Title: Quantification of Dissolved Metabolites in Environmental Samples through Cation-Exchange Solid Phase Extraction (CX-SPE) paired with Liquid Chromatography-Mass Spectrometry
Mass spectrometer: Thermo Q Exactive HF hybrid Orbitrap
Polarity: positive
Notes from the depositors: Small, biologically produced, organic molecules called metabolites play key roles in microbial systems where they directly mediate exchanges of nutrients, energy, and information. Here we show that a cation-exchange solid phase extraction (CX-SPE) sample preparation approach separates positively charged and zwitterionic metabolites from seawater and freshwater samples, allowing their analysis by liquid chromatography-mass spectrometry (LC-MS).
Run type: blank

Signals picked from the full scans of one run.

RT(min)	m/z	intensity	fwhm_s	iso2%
0.04	91.055	9.5e5	5	-
0.04	297.082	3.9e5	5	-
0.04	149.045	1.9e5	5	-
0.04	159.011	1.7e5	5	-
0.04	186.022	1.6e5	6	-
0.04	121.101	1.6e5	4	-
0.04	105.070	1.5e5	5	-
0.04	119.086	1.4e5	5	-
0.08	84.056	3.4e7	3	-
0.08	179.093	2.6e7	3	-
0.08	123.079	7.6e6	4	-
0.08	98.072	6.6e6	3	-
0.08	81.045	5.3e6	3	-
0.08	99.056	5.0e6	3	-
0.08	126.066	4.7e6	3	-
0.08	137.082	3.4e6	3	-
0.08	83.061	2.8e6	4	-
0.08	120.056	2.2e6	3	-
0.08	68.050	1.9e6	3	-
0.08	219.047	1.3e6	6	-
0.08	107.061	1.3e6	5	-
0.08	111.080	1.2e6	5	-
0.08	100.040	1.2e6	4	-
0.08	149.082	1.1e6	3	-
0.08	96.056	1.0e6	3	-
0.08	110.072	9.7e5	4	-
0.08	109.040	7.9e5	3	-
0.08	72.045	5.9e5	4	-
0.08	69.045	5.9e5	5	-
0.08	111.056	5.6e5	4	-
0.08	76.040	5.5e5	3	-
0.08	153.090	4.6e5	5	-
0.08	93.045	3.4e5	5	-
0.08	97.040	2.7e5	5	-
0.08	66.035	2.6e5	5	-
0.08	115.051	2.3e5	4	-
0.08	113.060	1.6e5	6	-
0.10	214.089	3.7e8	3	5
0.10	158.027	5.0e7	3	4
0.10	85.040	1.8e7	3	-
